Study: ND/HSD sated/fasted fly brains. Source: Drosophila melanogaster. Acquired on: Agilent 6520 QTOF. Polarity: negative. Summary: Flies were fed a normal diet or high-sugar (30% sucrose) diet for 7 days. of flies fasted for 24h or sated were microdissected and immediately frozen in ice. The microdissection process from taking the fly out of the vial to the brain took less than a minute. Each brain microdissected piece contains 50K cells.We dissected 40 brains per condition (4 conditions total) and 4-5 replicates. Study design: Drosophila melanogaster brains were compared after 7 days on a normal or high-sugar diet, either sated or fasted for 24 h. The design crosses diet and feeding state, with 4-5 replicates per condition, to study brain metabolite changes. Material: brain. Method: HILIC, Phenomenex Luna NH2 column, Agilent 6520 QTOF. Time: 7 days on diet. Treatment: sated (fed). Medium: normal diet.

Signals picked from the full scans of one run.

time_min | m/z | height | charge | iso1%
13.53 | 162.961 | 9.2e2 | - | -
13.56 | 238.903 | 9.4e2 | - | -
13.56 | 178.982 | 8.2e2 | - | -
13.58 | 286.905 | 1.6e3 | - | -
13.60 | 451.087 | 9.9e2 | - | -
13.63 | 254.906 | 1.0e3 | - | -
13.63 | 255.106 | 7.8e2 | - | -
13.68 | 451.092 | 9.2e2 | - | -
13.70 | 310.883 | 1.9e3 | - | -
13.71 | 1000.925 | 9.5e2 | - | -
13.71 | 121.030 | 8.0e2 | - | -
13.71 | 344.958 | 7.8e2 | - | -
13.73 | 135.029 | 1.6e3 | - | -
13.76 | 283.266 | 7.5e2 | - | -
13.78 | 176.044 | 1.2e3 | - | -
13.78 | 222.932 | 7.7e2 | - | -
13.80 | 204.967 | 1.5e3 | - | -
13.80 | 302.146 | 1.0e3 | - | -
13.81 | 195.086 | 1.6e3 | - | -
13.81 | 198.908 | 6.8e2 | - | -
13.83 | 230.923 | 1.2e3 | - | -
13.85 | 220.944 | 9.3e2 | - | -
13.85 | 132.937 | 8.6e2 | - | -
13.86 | 143.106 | 1.1e3 | - | -
13.86 | 255.108 | 1.0e3 | - | -
13.86 | 314.924 | 8.8e2 | - | -
13.88 | 258.920 | 8.8e2 | - | -
13.90 | 326.852 | 6.5e2 | - | -
13.93 | 255.233 | 1.6e3 | - | -
13.93 | 416.838 | 7.4e2 | - | -
13.93 | 192.954 | 6.5e2 | - | -
13.95 | 352.857 | 9.7e2 | - | -
13.95 | 258.984 | 8.2e2 | - | -
13.95 | 301.051 | 7.6e2 | - | -
13.95 | 155.061 | 6.6e2 | - | -
13.96 | 222.930 | 6.8e2 | - | -
13.98 | 230.920 | 1.0e3 | - | -
13.98 | 158.951 | 9.7e2 | - | -
13.98 | 140.939 | 8.5e2 | - | -
13.98 | 691.975 | 8.0e2 | - | -
14.00 | 98.952 | 1.8e3 | - | -
14.00 | 1030.011 | 9.8e2 | - | -
14.00 | 262.951 | 8.3e2 | - | -
14.01 | 270.935 | 1.2e3 | - | -
14.01 | 292.896 | 1.0e3 | - | -
14.01 | 193.056 | 6.8e2 | - | -
14.01 | 302.150 | 6.7e2 | - | -
14.03 | 993.008 | 1.1e3 | 1 | 67
14.03 | 124.963 | 7.4e2 | - | -
14.03 | 288.906 | 6.8e2 | - | -
14.05 | 1002.935 | 8.0e2 | - | -
14.05 | 231.063 | 6.9e2 | - | -
14.06 | 171.138 | 9.6e2 | - | -
14.06 | 238.899 | 6.9e2 | - | -
14.08 | 178.059 | 1.1e3 | - | -
14.08 | 993.506 | 8.7e2 | - | -
14.13 | 174.106 | 7.8e2 | - | -
14.16 | 1000.954 | 1.0e3 | - | -
14.16 | 258.919 | 8.1e2 | - | -
14.18 | 990.477 | 1.4e3 | 2 | 64
14.18 | 178.979 | 7.1e2 | - | -
14.20 | 238.903 | 8.0e2 | - | -
14.20 | 180.940 | 7.9e2 | - | -
14.21 | 176.928 | 1.6e3 | - | -
14.21 | 967.999 | 6.8e2 | - | -
14.23 | 156.986 | 1.2e3 | - | -
14.23 | 1000.939 | 1.1e3 | - | -
14.23 | 140.939 | 8.1e2 | - | -
14.25 | 157.123 | 2.2e3 | - | -
14.25 | 254.903 | 1.1e3 | - | -
14.25 | 217.006 | 1.0e3 | - | -
14.25 | 231.063 | 6.8e2 | - | -
14.26 | 292.898 | 1.4e3 | - | -
14.28 | 244.906 | 1.1e3 | - | -
14.28 | 171.139 | 1.0e3 | - | -
14.28 | 986.975 | 8.5e2 | - | -
14.28 | 235.179 | 7.3e2 | - | -
14.28 | 285.099 | 7.0e2 | - | -
14.30 | 174.950 | 1.8e3 | - | -
14.30 | 966.476 | 1.3e3 | - | -
14.30 | 294.898 | 1.3e3 | - | -
14.30 | 975.961 | 1.3e3 | 2 | 98
14.30 | 283.263 | 1.1e3 | - | -
14.30 | 143.107 | 1.0e3 | - | -
14.31 | 258.921 | 1.2e3 | - | -
14.31 | 164.965 | 6.9e2 | - | -
14.33 | 987.478 | 8.9e2 | 2 | 87
14.33 | 152.937 | 7.0e2 | - | -
14.35 | 204.965 | 9.0e2 | - | -
14.35 | 208.934 | 7.3e2 | - | -
14.36 | 1002.922 | 1.2e3 | - | -
14.36 | 691.972 | 8.7e2 | - | -
14.36 | 238.900 | 7.9e2 | - | -
14.40 | 156.989 | 1.2e3 | - | -
14.40 | 230.916 | 7.6e2 | - | -
14.40 | 142.020 | 7.2e2 | - | -
14.41 | 255.232 | 1.6e3 | - | -
14.41 | 247.043 | 8.6e2 | - | -
14.50 | 950.951 | 1.1e3 | 2 | 98
14.50 | 211.061 | 7.8e2 | - | -
